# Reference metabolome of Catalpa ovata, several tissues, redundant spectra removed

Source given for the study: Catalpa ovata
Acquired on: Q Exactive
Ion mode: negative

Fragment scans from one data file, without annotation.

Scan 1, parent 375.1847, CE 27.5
• mz[359.153]=100
• mz[291.091]=91
• mz[360.155]=20
• mz[292.092]=14
• mz[159.084]=10
• mz[375.184]=5
• mz[161.064]=3
• mz[209.012]=3
• mz[277.076]=2
• mz[357.134]=2
• mz[93.000]=2
• mz[74.989]=2

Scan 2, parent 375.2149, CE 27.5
• mz[293.212]=100
• mz[278.114]=75
• mz[95.049]=38
• mz[59.013]=24
• mz[315.194]=16
• mz[195.139]=12
• mz[246.123]=10
• mz[294.217]=9
• mz[223.133]=8
• mz[375.211]=5
• mz[338.122]=5
• mz[275.202]=5
• mz[279.118]=5
• mz[278.144]=4
• mz[316.196]=3
• mz[71.013]=2
• mz[99.925]=2
• mz[218.994]=2

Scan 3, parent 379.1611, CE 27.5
• mz[199.097]=100
• mz[379.161]=74
• mz[59.013]=41
• mz[72.992]=37
• mz[71.013]=28
• mz[109.065]=27
• mz[89.023]=22
• mz[69.033]=17
• mz[101.023]=17
• mz[181.086]=16
• mz[119.034]=12
• mz[113.023]=9
• mz[137.096]=8
• mz[200.100]=8
• mz[85.028]=6
• mz[127.076]=5
• mz[99.008]=5
• mz[135.080]=4

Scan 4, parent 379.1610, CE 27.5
• mz[59.013]=100
• mz[89.023]=90
• mz[99.008]=73
• mz[71.013]=72
• mz[113.023]=46
• mz[379.161]=41
• mz[101.023]=34
• mz[191.056]=29
• mz[149.045]=23
• mz[73.028]=21
• mz[119.034]=18
• mz[161.045]=17
• mz[85.028]=17
• mz[131.034]=12
• mz[247.119]=8
• mz[179.056]=7
• mz[72.992]=6
• mz[143.034]=6

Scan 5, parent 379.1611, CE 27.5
• mz[59.013]=100
• mz[71.013]=81
• mz[89.023]=77
• mz[101.023]=39
• mz[113.023]=31
• mz[119.034]=27
• mz[379.161]=26
• mz[85.028]=19
• mz[179.055]=16
• mz[191.056]=12
• mz[247.118]=12
• mz[131.034]=12
• mz[73.028]=9
• mz[149.045]=8
• mz[72.992]=7
• mz[83.013]=7
• mz[95.013]=7
• mz[161.045]=7

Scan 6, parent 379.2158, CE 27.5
• mz[96.959]=100
• mz[379.216]=38
• mz[79.956]=2
• mz[59.013]=1

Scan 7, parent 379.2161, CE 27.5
• mz[96.959]=100
• mz[379.216]=39
• mz[59.012]=2
• mz[79.956]=2

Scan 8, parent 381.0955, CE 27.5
• mz[143.034]=100
• mz[59.012]=90
• mz[257.051]=59
• mz[381.097]=56
• mz[71.013]=56

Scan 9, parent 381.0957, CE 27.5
• mz[59.012]=100
• mz[71.013]=39
• mz[268.850]=35
• mz[193.227]=34
• mz[165.071]=32
• mz[50.953]=31
• mz[74.970]=29

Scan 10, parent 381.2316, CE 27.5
• mz[381.231]=100
• mz[96.959]=84
• mz[79.956]=12
• mz[122.974]=4
• mz[95.951]=2
• mz[94.980]=2
• mz[80.964]=1

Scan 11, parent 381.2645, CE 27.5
• mz[199.133]=100
• mz[181.123]=35
• mz[179.107]=10
• mz[165.128]=6
• mz[200.137]=5
• mz[363.253]=4
• mz[381.263]=4
• mz[215.128]=4
• mz[59.012]=4
• mz[152.995]=3
• mz[170.058]=3
• mz[195.102]=3
• mz[78.958]=3
• mz[153.127]=3
• mz[182.126]=2
• mz[197.118]=2
• mz[236.040]=1
• mz[155.882]=1

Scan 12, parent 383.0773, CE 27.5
• mz[121.028]=100
• mz[383.077]=31
• mz[313.071]=22
• mz[339.087]=18
• mz[311.093]=17
• mz[59.012]=16
• mz[295.061]=12
• mz[191.035]=11
• mz[225.056]=10
• mz[71.013]=9
• mz[89.023]=7
• mz[323.099]=5
• mz[113.023]=5
• mz[101.023]=5
• mz[251.071]=4
• mz[122.032]=4
• mz[341.108]=4
• mz[181.065]=3

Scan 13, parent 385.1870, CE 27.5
• mz[59.013]=100
• mz[71.013]=96
• mz[89.023]=87
• mz[101.023]=67
• mz[113.023]=43
• mz[119.034]=42
• mz[205.123]=37
• mz[187.112]=33
• mz[137.024]=26
• mz[233.118]=22
• mz[85.028]=21
• mz[87.007]=14
• mz[161.045]=14
• mz[73.028]=12
• mz[72.992]=9
• mz[179.056]=9
• mz[277.146]=9
• mz[204.115]=8

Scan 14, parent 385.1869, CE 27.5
• mz[59.013]=100
• mz[89.023]=82
• mz[71.013]=79
• mz[101.023]=53
• mz[119.034]=40
• mz[205.123]=36
• mz[113.023]=34
• mz[187.112]=28
• mz[85.028]=20
• mz[233.118]=19
• mz[161.045]=13
• mz[87.007]=13
• mz[204.115]=12
• mz[73.028]=10
• mz[179.056]=8
• mz[190.099]=8
• mz[277.143]=8
• mz[143.034]=7

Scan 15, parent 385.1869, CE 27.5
• mz[59.013]=100
• mz[71.013]=94
• mz[89.023]=79
• mz[101.023]=58
• mz[113.023]=35
• mz[119.034]=35
• mz[187.112]=34
• mz[205.123]=33
• mz[85.028]=23
• mz[233.118]=21
• mz[87.008]=15
• mz[161.045]=13
• mz[73.028]=12
• mz[204.115]=10
• mz[72.992]=8
• mz[137.024]=7
• mz[179.056]=7
• mz[190.099]=7

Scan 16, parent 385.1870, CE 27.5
• mz[59.013]=100
• mz[71.013]=38
• mz[181.123]=27
• mz[101.023]=18
• mz[113.023]=16
• mz[89.023]=14
• mz[85.028]=14
• mz[163.112]=12
• mz[205.123]=8
• mz[73.028]=6
• mz[119.034]=6
• mz[189.128]=5
• mz[190.099]=5
• mz[57.033]=5
• mz[83.013]=5
• mz[87.007]=5
• mz[161.045]=5
• mz[187.112]=4

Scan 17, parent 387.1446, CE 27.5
• mz[151.039]=100
• mz[136.016]=72
• mz[181.050]=66
• mz[166.026]=40
• mz[387.145]=39
• mz[357.098]=21
• mz[137.024]=16
• mz[151.003]=16
• mz[372.121]=14
• mz[121.028]=6
• mz[59.013]=5
• mz[152.042]=5
• mz[71.013]=4
• mz[123.008]=4
• mz[109.028]=4
• mz[167.033]=3
• mz[329.103]=3
• mz[177.018]=3

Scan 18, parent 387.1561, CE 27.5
• mz[152.071]=100
• mz[387.156]=81
• mz[190.050]=48
• mz[122.060]=47
• mz[222.077]=44
• mz[158.024]=11
• mz[132.045]=9
• mz[107.036]=8
• mz[355.129]=5
• mz[162.055]=5
• mz[131.037]=5
• mz[153.074]=4
• mz[139.027]=3
• mz[223.080]=3
• mz[130.029]=3
• mz[176.034]=3
• mz[146.060]=2
• mz[191.053]=2

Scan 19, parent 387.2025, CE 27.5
• mz[71.013]=100
• mz[59.012]=100
• mz[89.023]=89
• mz[101.023]=70
• mz[387.203]=69
• mz[113.023]=46
• mz[119.034]=39
• mz[85.028]=28
• mz[161.045]=22
• mz[73.028]=14
• mz[152.083]=10
• mz[179.055]=10
• mz[72.992]=8
• mz[225.149]=8
• mz[83.013]=8
• mz[143.034]=7
• mz[95.013]=6
• mz[99.008]=5

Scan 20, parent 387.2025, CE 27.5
• mz[71.013]=100
• mz[59.012]=100
• mz[89.023]=89
• mz[101.023]=70
• mz[387.203]=69
• mz[113.023]=46
• mz[119.034]=39
• mz[85.028]=28
• mz[161.045]=22
• mz[73.028]=14
• mz[152.083]=10
• mz[179.055]=10
• mz[72.992]=8
• mz[225.149]=8
• mz[83.013]=8
• mz[143.034]=7
• mz[95.013]=6
• mz[99.008]=5

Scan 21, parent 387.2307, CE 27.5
• mz[59.012]=100
• mz[71.012]=76
• mz[327.919]=49
• mz[89.023]=49
• mz[350.224]=47
• mz[339.389]=46
• mz[219.980]=46
• mz[227.927]=44
• mz[347.978]=42
• mz[261.964]=42
• mz[62.975]=38
• mz[71.087]=35
• mz[71.882]=34

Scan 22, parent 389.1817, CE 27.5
• mz[59.012]=100
• mz[389.181]=87
• mz[71.012]=63
• mz[73.028]=50
• mz[101.023]=44
• mz[89.023]=42
• mz[119.034]=23
• mz[113.023]=22
• mz[85.028]=20
• mz[161.045]=13
• mz[209.117]=13
• mz[135.117]=13
• mz[147.116]=10
• mz[206.045]=9
• mz[87.007]=7
• mz[57.033]=7
• mz[95.012]=7
• mz[72.992]=6

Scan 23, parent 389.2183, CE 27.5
• mz[59.013]=100
• mz[89.023]=94
• mz[71.013]=89
• mz[101.023]=73
• mz[119.034]=51
• mz[113.023]=42
• mz[389.220]=36
• mz[85.028]=23
• mz[179.055]=23
• mz[161.045]=22
• mz[143.034]=12
• mz[73.028]=11
• mz[83.013]=8
• mz[131.034]=8
• mz[72.992]=7
• mz[87.008]=6
• mz[58.005]=5
• mz[95.013]=5

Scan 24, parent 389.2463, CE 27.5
• mz[59.013]=100
• mz[80.964]=49
• mz[255.232]=45
• mz[197.117]=35
• mz[299.044]=26
• mz[164.985]=22
• mz[113.023]=19
• mz[89.023]=14
• mz[71.013]=14
• mz[53.069]=13
• mz[94.980]=12
• mz[194.239]=11
• mz[68.963]=11

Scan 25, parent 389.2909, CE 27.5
• mz[59.013]=100
• mz[80.964]=40
• mz[255.233]=28
• mz[197.118]=23
• mz[299.046]=17
• mz[225.007]=15
• mz[164.985]=10
• mz[71.013]=9
• mz[94.980]=8
• mz[237.222]=7
• mz[179.107]=7
• mz[69.033]=6
• mz[148.991]=5
• mz[152.984]=5
• mz[342.389]=4
• mz[161.839]=4
• mz[281.015]=4
• mz[115.978]=4

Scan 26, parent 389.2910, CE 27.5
• mz[59.013]=100
• mz[70.997]=12
• mz[71.000]=8
• mz[150.145]=7
• mz[210.091]=7
• mz[259.322]=6

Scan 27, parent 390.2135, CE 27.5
• mz[223.133]=100
• mz[61.987]=33
• mz[59.013]=21
• mz[78.958]=20
• mz[167.011]=16
• mz[110.984]=14
• mz[195.139]=12
• mz[205.122]=9
• mz[179.143]=7
• mz[167.107]=5
• mz[185.021]=5
• mz[69.033]=4
• mz[71.013]=4
• mz[79.956]=2
• mz[73.028]=2
• mz[185.002]=1

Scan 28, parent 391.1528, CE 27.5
• mz[223.133]=100
• mz[195.138]=11
• mz[205.122]=10
• mz[224.137]=8
• mz[391.152]=8
• mz[185.021]=7
• mz[78.958]=6
• mz[110.984]=5
• mz[167.107]=4
• mz[179.143]=3
• mz[69.033]=2
• mz[59.013]=2
• mz[167.010]=2
• mz[149.096]=1

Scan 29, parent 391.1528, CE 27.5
• mz[223.134]=100
• mz[391.153]=23
• mz[78.958]=21
• mz[167.011]=18
• mz[110.984]=15
• mz[195.138]=12
• mz[205.123]=12
• mz[224.137]=8
• mz[179.144]=5
• mz[185.021]=5
• mz[167.107]=5
• mz[59.012]=4
• mz[69.033]=2
• mz[179.107]=2
• mz[177.127]=1
• mz[104.974]=1
• mz[149.096]=1

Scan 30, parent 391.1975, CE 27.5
• mz[391.197]=100
• mz[59.013]=77
• mz[229.144]=24
• mz[71.012]=17
• mz[89.023]=12
• mz[101.023]=9
• mz[211.133]=6
• mz[113.023]=5
• mz[73.028]=4
• mz[85.028]=4
• mz[119.034]=4
• mz[179.055]=2
• mz[155.107]=2
• mz[83.013]=2
• mz[230.147]=2
• mz[95.012]=2
• mz[331.177]=1
• mz[87.007]=1

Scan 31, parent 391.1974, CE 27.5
• mz[59.013]=100
• mz[223.133]=1
• mz[60.016]=1

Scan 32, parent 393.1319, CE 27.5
• mz[207.102]=100
• mz[225.113]=68
• mz[109.065]=59
• mz[393.132]=49
• mz[78.958]=43
• mz[167.011]=30
• mz[110.984]=29
• mz[163.112]=27
• mz[59.012]=25
• mz[181.123]=10
• mz[185.021]=10
• mz[97.028]=9
• mz[208.106]=8
• mz[83.049]=7
• mz[135.081]=6
• mz[81.033]=5
• mz[142.026]=5
• mz[226.116]=5

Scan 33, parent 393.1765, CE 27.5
• mz[59.012]=100
• mz[89.023]=86
• mz[71.013]=71
• mz[101.023]=39
• mz[119.034]=29
• mz[113.023]=27
• mz[85.028]=17
• mz[179.055]=16
• mz[191.055]=16
• mz[131.034]=15
• mz[149.045]=15
• mz[393.175]=11
• mz[161.045]=8
• mz[73.028]=7
• mz[83.013]=7
• mz[143.034]=5
• mz[99.007]=5
• mz[72.992]=5

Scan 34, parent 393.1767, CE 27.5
• mz[59.013]=100
• mz[89.023]=96
• mz[99.008]=90
• mz[393.176]=84
• mz[71.013]=81
• mz[191.056]=66
• mz[113.023]=58
• mz[149.045]=55
• mz[161.045]=39
• mz[101.023]=38
• mz[119.034]=37
• mz[73.028]=26
• mz[131.034]=21
• mz[261.134]=18
• mz[85.028]=18
• mz[179.055]=16
• mz[233.066]=12
• mz[143.034]=11

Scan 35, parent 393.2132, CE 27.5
• mz[59.013]=100
• mz[333.192]=13
• mz[101.023]=7
• mz[393.211]=7
• mz[71.013]=6
• mz[161.045]=4
• mz[207.102]=4
• mz[225.113]=4
• mz[73.028]=4
• mz[113.023]=4
• mz[85.028]=3
• mz[89.023]=3
• mz[334.195]=2
• mz[99.008]=2
• mz[109.065]=2
• mz[60.016]=1
• mz[83.013]=1
• mz[159.028]=1

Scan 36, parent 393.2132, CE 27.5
• mz[59.013]=100
• mz[333.192]=13
• mz[101.023]=7
• mz[393.211]=7
• mz[71.013]=6
• mz[161.045]=4
• mz[207.102]=4
• mz[225.113]=4
• mz[73.028]=4
• mz[113.023]=4
• mz[85.028]=3
• mz[89.023]=3
• mz[334.195]=2
• mz[99.008]=2
• mz[109.065]=2
• mz[60.016]=1
• mz[83.013]=1
• mz[159.028]=1

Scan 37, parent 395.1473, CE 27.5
• mz[209.118]=100
• mz[395.148]=21
• mz[227.128]=16
• mz[210.121]=8
• mz[78.958]=7
• mz[83.049]=7
• mz[110.984]=6
• mz[163.112]=6
• mz[185.021]=5
• mz[59.013]=5
• mz[263.150]=4
• mz[71.013]=4
• mz[101.023]=3
• mz[165.127]=3
• mz[89.023]=2
• mz[81.033]=2
• mz[87.007]=2
• mz[167.011]=2

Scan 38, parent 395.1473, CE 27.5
• mz[209.118]=100
• mz[395.148]=18
• mz[227.128]=16
• mz[83.049]=8
• mz[59.013]=7
• mz[78.958]=6
• mz[210.121]=6
• mz[163.112]=6
• mz[185.021]=6
• mz[110.984]=5
• mz[71.013]=4
• mz[165.128]=4
• mz[263.149]=4
• mz[101.023]=3
• mz[80.025]=3
• mz[81.033]=2
• mz[89.023]=2
• mz[113.023]=2

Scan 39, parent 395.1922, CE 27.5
• mz[395.192]=100
• mz[263.150]=91
• mz[71.013]=56
• mz[101.023]=55
• mz[59.013]=47
• mz[73.028]=29
• mz[85.028]=27
• mz[113.023]=23
• mz[161.045]=21
• mz[99.008]=14
• mz[89.023]=12
• mz[83.012]=12
• mz[264.154]=7
• mz[55.018]=6
• mz[95.013]=5
• mz[57.033]=4
• mz[159.029]=3
• mz[72.992]=3

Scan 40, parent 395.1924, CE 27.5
• mz[395.192]=100
• mz[263.150]=90
• mz[101.023]=65
• mz[71.013]=62
• mz[59.013]=52
• mz[73.028]=34
• mz[85.028]=34
• mz[113.023]=23
• mz[161.045]=18
• mz[99.008]=15
• mz[83.013]=13
• mz[89.023]=11
• mz[55.018]=9
• mz[264.153]=8
• mz[57.033]=5
• mz[159.029]=4
• mz[95.013]=4
• mz[72.992]=4

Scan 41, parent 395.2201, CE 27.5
• mz[227.201]=100
• mz[395.220]=14
• mz[78.958]=14
• mz[167.011]=11
• mz[110.984]=10
• mz[228.205]=7
• mz[185.021]=2
• mz[59.012]=2
• mz[152.995]=1

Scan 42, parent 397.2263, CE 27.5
• mz[397.226]=100
• mz[96.959]=94
• mz[79.956]=13
• mz[122.975]=5
• mz[95.951]=2
• mz[80.964]=2
• mz[78.958]=2
• mz[59.013]=1
• mz[255.234]=1
• mz[94.980]=1
• mz[152.995]=1
• mz[197.117]=1

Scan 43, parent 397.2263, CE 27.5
• mz[397.226]=100
• mz[96.959]=90
• mz[79.956]=13
• mz[122.975]=5
• mz[95.951]=3
• mz[59.012]=2
• mz[71.012]=2
• mz[89.023]=1
• mz[94.980]=1
• mz[78.958]=1
• mz[101.023]=1

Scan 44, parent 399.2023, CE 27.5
• mz[59.012]=100
• mz[89.023]=71
• mz[71.012]=64
• mz[399.202]=61
• mz[101.023]=43
• mz[119.034]=35
• mz[113.023]=25
• mz[219.138]=22
• mz[85.028]=12
• mz[175.149]=12
• mz[381.098]=7
• mz[72.992]=7
• mz[179.055]=6
• mz[237.148]=6
• mz[161.044]=5
• mz[58.005]=4
• mz[95.012]=4
• mz[121.101]=4

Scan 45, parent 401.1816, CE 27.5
• mz[195.138]=100
• mz[239.129]=52
• mz[327.218]=25
• mz[59.013]=10
• mz[171.102]=8
• mz[89.023]=7
• mz[196.142]=7
• mz[71.013]=6
• mz[177.128]=6
• mz[85.028]=5
• mz[91.039]=5
• mz[113.023]=4
• mz[240.132]=4
• mz[263.128]=4
• mz[211.133]=3
• mz[101.023]=3
• mz[328.060]=3
• mz[309.207]=3

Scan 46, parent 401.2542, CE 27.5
• mz[59.013]=100
• mz[121.029]=10
• mz[71.013]=3
• mz[89.023]=2
• mz[313.072]=2
• mz[401.249]=2
• mz[71.076]=1
• mz[357.063]=1
• mz[85.028]=1
• mz[269.102]=1
• mz[272.747]=1
• mz[181.064]=1
• mz[191.859]=1
• mz[226.922]=1

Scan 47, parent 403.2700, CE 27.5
• mz[59.013]=100
• mz[61.987]=23
• mz[329.234]=3
• mz[52.035]=2
• mz[188.806]=2
• mz[243.187]=2
• mz[158.936]=2

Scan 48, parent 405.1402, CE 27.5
• mz[59.013]=100
• mz[183.065]=76
• mz[89.023]=19
• mz[71.013]=18
• mz[165.055]=18
• mz[119.034]=10
• mz[139.039]=10
• mz[177.018]=9
• mz[137.060]=8
• mz[101.023]=8
• mz[135.044]=7
• mz[113.023]=6
• mz[184.068]=5
• mz[81.033]=5
• mz[121.029]=5
• mz[147.044]=5
• mz[99.044]=5
• mz[179.056]=4

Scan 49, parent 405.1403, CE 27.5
• mz[59.013]=100
• mz[61.987]=90
• mz[89.023]=45
• mz[71.013]=41
• mz[183.065]=31
• mz[101.023]=20
• mz[119.034]=17
• mz[179.055]=14
• mz[113.023]=13
• mz[165.055]=13
• mz[161.044]=8
• mz[83.012]=7
• mz[78.918]=5
• mz[85.028]=5
• mz[143.033]=5
• mz[245.129]=5
• mz[111.020]=5
• mz[73.028]=4

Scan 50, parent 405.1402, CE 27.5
• mz[59.013]=100
• mz[183.066]=9
• mz[165.055]=9
• mz[71.013]=7
• mz[135.044]=6
• mz[89.023]=6
• mz[345.118]=5
• mz[121.029]=5
• mz[189.054]=4
• mz[113.024]=3
• mz[260.005]=3
• mz[107.049]=3
• mz[69.033]=2
• mz[61.987]=2
• mz[372.147]=2
• mz[101.951]=2
• mz[350.936]=2
• mz[228.264]=2

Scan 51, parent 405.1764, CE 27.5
• mz[225.113]=100
• mz[59.013]=33
• mz[405.176]=31
• mz[181.123]=27
• mz[71.013]=18
• mz[89.023]=16
• mz[101.023]=8
• mz[226.116]=7
• mz[113.023]=7
• mz[119.034]=6
• mz[73.028]=5
• mz[163.112]=4
• mz[85.028]=4
• mz[72.992]=2
• mz[58.005]=2
• mz[95.013]=1
• mz[99.044]=1
• mz[182.126]=1

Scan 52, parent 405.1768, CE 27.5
• mz[59.013]=100
• mz[183.102]=61
• mz[71.013]=16
• mz[123.044]=14
• mz[89.023]=10
• mz[281.067]=8
• mz[101.023]=8
• mz[137.024]=8
• mz[113.023]=8
• mz[85.028]=5
• mz[161.045]=5
• mz[119.034]=5
• mz[184.106]=4
• mz[93.033]=4
• mz[405.175]=4
• mz[73.028]=4
• mz[165.055]=3
• mz[333.192]=3

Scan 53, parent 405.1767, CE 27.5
• mz[59.013]=100
• mz[345.155]=46
• mz[89.023]=16
• mz[71.013]=15
• mz[101.023]=11
• mz[119.034]=8
• mz[113.023]=7
• mz[183.102]=6
• mz[85.028]=4
• mz[346.159]=4
• mz[161.045]=3
• mz[405.175]=2
• mz[73.028]=2
• mz[179.056]=2
• mz[95.013]=1
• mz[72.992]=1
• mz[60.016]=1
• mz[83.013]=1

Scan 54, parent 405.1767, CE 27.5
• mz[59.013]=100
• mz[89.023]=7
• mz[71.013]=7
• mz[101.023]=4
• mz[405.172]=3
• mz[85.028]=2
• mz[113.023]=2
• mz[161.045]=2
• mz[375.146]=2
• mz[119.034]=2
• mz[73.028]=2
• mz[139.003]=1
• mz[179.056]=1
• mz[60.016]=1
• mz[179.035]=1

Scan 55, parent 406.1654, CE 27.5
• mz[143.045]=100
• mz[128.034]=80
• mz[59.013]=77
• mz[406.166]=58
• mz[254.078]=54
• mz[272.089]=51
• mz[99.055]=27
• mz[74.023]=27
• mz[210.088]=25
• mz[179.045]=25
• mz[133.068]=19
• mz[71.013]=18
• mz[58.029]=16
• mz[146.045]=15
• mz[86.024]=14
• mz[101.023]=13
• mz[89.023]=13
• mz[277.123]=9

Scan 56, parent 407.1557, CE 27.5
• mz[59.013]=100
• mz[185.081]=54
• mz[111.044]=45
• mz[141.055]=30
• mz[347.134]=23
• mz[161.045]=21
• mz[97.028]=13
• mz[85.028]=11
• mz[71.013]=9
• mz[123.044]=9
• mz[69.033]=9
• mz[81.033]=6
• mz[101.024]=5
• mz[113.023]=4
• mz[115.039]=4
• mz[167.070]=3
• mz[93.033]=3
• mz[186.084]=3

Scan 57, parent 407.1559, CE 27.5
• mz[59.012]=100
• mz[85.028]=40
• mz[185.081]=31
• mz[99.044]=16
• mz[347.134]=7
• mz[57.033]=4
• mz[161.045]=3
• mz[71.012]=3
• mz[186.085]=2
• mz[81.033]=2
• mz[97.028]=2
• mz[101.023]=2
• mz[141.055]=2
• mz[89.023]=2
• mz[167.070]=1
• mz[83.013]=1
• mz[86.032]=1
• mz[155.200]=1

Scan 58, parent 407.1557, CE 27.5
• mz[59.013]=100
• mz[185.081]=70
• mz[141.055]=49
• mz[167.070]=15
• mz[123.044]=13
• mz[89.023]=12
• mz[347.134]=12
• mz[71.012]=9
• mz[179.055]=9
• mz[97.028]=7
• mz[101.023]=7
• mz[99.044]=7
• mz[161.045]=7
• mz[119.034]=5
• mz[85.028]=4
• mz[113.024]=3
• mz[124.047]=3
• mz[258.734]=3

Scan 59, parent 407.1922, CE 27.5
• mz[113.023]=100
• mz[59.012]=83
• mz[71.013]=60
• mz[89.023]=48
• mz[85.028]=32
• mz[101.023]=24
• mz[161.045]=22
• mz[119.034]=20
• mz[407.191]=19
• mz[95.013]=11
• mz[171.102]=9
• mz[179.055]=9
• mz[143.034]=8
• mz[75.007]=5
• mz[73.028]=4
• mz[72.992]=4
• mz[61.987]=3
• mz[87.007]=3

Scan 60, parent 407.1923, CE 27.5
• mz[59.013]=100
• mz[347.171]=15
• mz[71.013]=9
• mz[407.192]=8
• mz[101.023]=7
• mz[161.045]=6
• mz[89.023]=5
• mz[113.023]=4
• mz[73.028]=3
• mz[85.028]=3
• mz[119.034]=3
• mz[83.013]=2
• mz[348.175]=2
• mz[55.018]=1
• mz[95.013]=1
• mz[60.016]=1
• mz[99.008]=1
• mz[185.119]=1

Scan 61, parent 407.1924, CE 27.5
• mz[59.013]=100
• mz[347.171]=17
• mz[71.013]=11
• mz[101.023]=8
• mz[89.023]=7
• mz[161.044]=5
• mz[113.023]=5
• mz[407.190]=4
• mz[119.034]=4
• mz[85.028]=4
• mz[73.028]=2
• mz[179.056]=1
• mz[83.013]=1
• mz[185.118]=1
• mz[348.175]=1
• mz[60.016]=1
• mz[143.035]=1

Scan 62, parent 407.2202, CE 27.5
• mz[78.958]=100
• mz[152.995]=88
• mz[171.006]=68
• mz[96.968]=10
• mz[59.012]=5
• mz[407.222]=2
• mz[96.959]=1
• mz[150.979]=1
• mz[153.999]=1

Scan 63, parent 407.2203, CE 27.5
• mz[239.201]=100
• mz[78.958]=92
• mz[152.995]=60
• mz[171.005]=40
• mz[407.219]=19
• mz[110.984]=17
• mz[167.011]=15
• mz[185.021]=14
• mz[59.012]=10
• mz[240.205]=8
• mz[96.968]=6
• mz[70.037]=2
• mz[150.979]=2
• mz[85.028]=1
• mz[71.013]=1
• mz[185.081]=1

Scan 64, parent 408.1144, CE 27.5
• mz[61.987]=100
• mz[59.013]=18
• mz[126.096]=10
• mz[71.013]=10
• mz[243.151]=10
• mz[236.754]=9
• mz[72.892]=9
• mz[223.107]=8

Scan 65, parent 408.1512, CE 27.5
• mz[61.987]=100
• mz[59.013]=27
• mz[349.187]=7
• mz[71.013]=7
• mz[101.023]=5
• mz[85.028]=4
• mz[113.023]=3
• mz[161.045]=3
• mz[89.023]=3
• mz[348.175]=2
• mz[60.016]=2
• mz[145.029]=2
• mz[161.024]=2
• mz[73.028]=1
• mz[119.034]=1
• mz[99.008]=1

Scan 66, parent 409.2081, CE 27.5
• mz[59.013]=100
• mz[349.187]=58
• mz[101.023]=22
• mz[71.013]=21
• mz[161.045]=15
• mz[113.023]=10
• mz[85.028]=10
• mz[73.028]=8
• mz[350.190]=6
• mz[89.023]=5
• mz[99.008]=4
• mz[187.133]=4
• mz[83.013]=3
• mz[159.029]=3
• mz[409.208]=2
• mz[119.034]=2
• mz[95.013]=2
• mz[87.008]=1

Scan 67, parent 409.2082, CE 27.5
• mz[59.013]=100
• mz[349.187]=47
• mz[71.013]=31
• mz[101.023]=22
• mz[161.045]=20
• mz[89.023]=14
• mz[113.023]=12
• mz[85.028]=12
• mz[409.208]=9
• mz[73.028]=8
• mz[187.133]=8
• mz[119.034]=6
• mz[350.189]=5
• mz[99.008]=4
• mz[95.013]=3
• mz[83.013]=3
• mz[60.016]=3
• mz[103.039]=3

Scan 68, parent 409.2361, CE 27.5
• mz[152.995]=100
• mz[78.958]=68
• mz[409.236]=15
• mz[96.968]=5
• mz[171.005]=3
• mz[255.232]=2
• mz[153.998]=2
• mz[150.979]=1
• mz[59.013]=1

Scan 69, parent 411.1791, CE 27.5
• mz[213.149]=100
• mz[211.133]=14
• mz[59.012]=13
• mz[71.013]=9
• mz[89.023]=7
• mz[101.023]=7
• mz[183.138]=7
• mz[214.152]=6
• mz[231.139]=6
• mz[195.139]=6
• mz[96.959]=4
• mz[197.021]=4
• mz[113.024]=4
• mz[261.967]=3
• mz[78.958]=3
• mz[141.104]=3
• mz[226.993]=3
• mz[411.174]=3

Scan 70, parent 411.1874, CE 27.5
• mz[279.145]=100
• mz[71.013]=73
• mz[101.023]=63
• mz[59.013]=51
• mz[85.028]=38
• mz[161.045]=38
• mz[113.023]=29
• mz[73.028]=24
• mz[411.188]=20
• mz[89.023]=16
• mz[83.013]=13
• mz[351.202]=12
• mz[99.007]=11
• mz[72.992]=11
• mz[280.148]=8
• mz[55.018]=6
• mz[159.029]=6
• mz[57.033]=5

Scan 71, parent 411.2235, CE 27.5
• mz[59.013]=100
• mz[351.202]=32
• mz[71.013]=17
• mz[101.023]=16
• mz[161.045]=15
• mz[85.028]=8
• mz[113.023]=7
• mz[73.028]=6
• mz[99.008]=4
• mz[89.023]=3
• mz[352.205]=3
• mz[225.112]=3
• mz[159.029]=2
• mz[137.023]=2
• mz[160.039]=2
• mz[83.013]=2
• mz[207.103]=2
• mz[161.023]=2

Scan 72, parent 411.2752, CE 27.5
• mz[59.013]=100
• mz[70.903]=5
• mz[78.958]=3
• mz[243.224]=3
• mz[265.270]=2
• mz[152.995]=2
• mz[200.887]=2
• mz[281.819]=2
• mz[51.066]=2

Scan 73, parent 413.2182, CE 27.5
• mz[59.013]=100
• mz[71.013]=20
• mz[89.023]=14
• mz[101.023]=11
• mz[113.023]=9
• mz[85.028]=7
• mz[119.034]=6
• mz[161.045]=5
• mz[73.028]=3
• mz[135.044]=3
• mz[161.024]=2
• mz[179.034]=2
• mz[87.008]=2
• mz[99.008]=2
• mz[143.034]=2
• mz[83.013]=2
• mz[57.033]=1
• mz[72.992]=1

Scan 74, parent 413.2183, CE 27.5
• mz[59.013]=100
• mz[71.013]=12
• mz[101.023]=9
• mz[371.207]=9
• mz[113.023]=5
• mz[85.028]=5
• mz[161.044]=4
• mz[89.023]=4
• mz[73.028]=4
• mz[413.221]=2
• mz[353.197]=2
• mz[119.034]=2
• mz[83.013]=1
• mz[95.013]=1
• mz[99.008]=1
• mz[209.155]=1
• mz[57.033]=1
• mz[87.007]=1
